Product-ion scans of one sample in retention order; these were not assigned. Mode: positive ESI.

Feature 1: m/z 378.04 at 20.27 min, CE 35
strong (>30%): 309.96

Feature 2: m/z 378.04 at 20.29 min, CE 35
strong (>30%): 309.96

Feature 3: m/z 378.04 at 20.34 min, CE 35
strong (>30%): 310.01

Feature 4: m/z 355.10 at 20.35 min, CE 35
strong (>30%): 163.06
weak (<5%): 145.01

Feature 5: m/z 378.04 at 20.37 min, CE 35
strong (>30%): 309.95

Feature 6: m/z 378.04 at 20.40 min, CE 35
strong (>30%): 309.98

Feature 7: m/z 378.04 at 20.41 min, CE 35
strong (>30%): 309.96

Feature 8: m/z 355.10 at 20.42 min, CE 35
strong (>30%): 163.05
weak (<5%): 145.08 337.18

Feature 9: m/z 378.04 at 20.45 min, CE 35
strong (>30%): 309.96

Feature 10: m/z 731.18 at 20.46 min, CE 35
strong (>30%): 685.18 713.16
medium (5-30%): 377.11 557.15 669.18 695.16
weak (<5%): 539.16 667.23 714.16

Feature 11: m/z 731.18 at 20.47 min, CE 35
strong (>30%): 685.17 713.16
medium (5-30%): 377.12 557.13 669.19 695.16
weak (<5%): 539.16 667.26 714.22

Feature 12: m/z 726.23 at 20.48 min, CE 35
strong (>30%): 517.08 690.92
medium (5-30%): 273.03 447.07 499.18 690.30 708.81
weak (<5%): 325.19 516.44

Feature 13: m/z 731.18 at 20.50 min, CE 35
strong (>30%): 685.19 713.15
medium (5-30%): 377.15 557.15 669.20 695.18
weak (<5%): 539.16 667.28

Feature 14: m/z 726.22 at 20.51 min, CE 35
strong (>30%): 690.83
medium (5-30%): 272.99 447.05 499.16 517.04 708.78
weak (<5%): 325.06

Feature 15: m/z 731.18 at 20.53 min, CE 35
strong (>30%): 685.15 713.16
medium (5-30%): 377.14 557.14 669.22 695.20
weak (<5%): 539.19 667.18 714.23

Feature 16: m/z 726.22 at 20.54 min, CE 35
strong (>30%): 690.85
medium (5-30%): 273.02 447.09 499.10 516.97 708.86
weak (<5%): 325.14

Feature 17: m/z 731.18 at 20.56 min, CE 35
strong (>30%): 685.17 713.18
medium (5-30%): 377.09 557.14 669.16 695.18
weak (<5%): 539.20 667.17 714.12

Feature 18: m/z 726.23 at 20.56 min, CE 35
strong (>30%): 690.82
medium (5-30%): 273.03 447.04 499.10 517.07 708.80
weak (<5%): 325.12 516.45

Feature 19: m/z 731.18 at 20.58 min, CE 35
strong (>30%): 685.17 713.16
medium (5-30%): 377.15 557.14 669.19 695.20
weak (<5%): 539.19 667.22 714.13

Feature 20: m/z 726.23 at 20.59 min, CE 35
strong (>30%): 690.85
medium (5-30%): 273.01 447.10 499.18 516.96 708.74
weak (<5%): 325.19

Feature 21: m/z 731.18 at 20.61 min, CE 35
strong (>30%): 685.19 713.16
medium (5-30%): 377.11 557.10 669.18 695.16
weak (<5%): 539.14 667.19 714.23

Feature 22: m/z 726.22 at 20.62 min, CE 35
strong (>30%): 517.00 690.90
medium (5-30%): 273.05 447.16 499.17 690.23 709.02
weak (<5%): 325.17 708.39

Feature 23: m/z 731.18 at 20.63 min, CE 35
strong (>30%): 685.18 713.18
medium (5-30%): 377.20 557.13 669.18 695.17
weak (<5%): 539.23 667.24 714.23

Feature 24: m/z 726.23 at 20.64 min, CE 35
strong (>30%): 690.88
medium (5-30%): 273.01 447.04 499.17 517.04 690.26 708.86
weak (<5%): 325.10 516.40

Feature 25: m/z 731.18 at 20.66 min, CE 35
strong (>30%): 685.17 713.17
medium (5-30%): 377.14 557.14 669.21 695.21
weak (<5%): 539.11 667.20 714.13

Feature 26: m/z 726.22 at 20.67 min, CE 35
strong (>30%): 690.82
medium (5-30%): 273.02 447.07 499.14 517.01 708.82
weak (<5%): 325.15

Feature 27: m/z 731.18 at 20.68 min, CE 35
strong (>30%): 685.17 713.18
medium (5-30%): 377.19 557.11 669.17 695.13
weak (<5%): 539.21 667.19 714.22

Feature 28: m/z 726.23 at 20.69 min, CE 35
strong (>30%): 690.84
medium (5-30%): 273.03 447.12 499.07 516.99 708.82
weak (<5%): 325.18

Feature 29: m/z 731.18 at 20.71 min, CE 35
strong (>30%): 685.16 713.18
medium (5-30%): 377.12 557.13 669.18 695.17
weak (<5%): 539.11 667.19 714.26

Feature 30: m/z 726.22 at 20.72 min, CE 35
strong (>30%): 690.83
medium (5-30%): 273.09 447.15 499.09 516.98 709.01
weak (<5%): 325.15 708.34

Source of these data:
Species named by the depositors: Eucommia ulmoides
MS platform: LTQ-FT (Thermo Fisher Scientific)
This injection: organism: Eucommia ulmoides; tissue: leaf; isolate: KDRI2022_SE33_EU0001
Project: Eucommia ulmoides leaf metabolite analysis
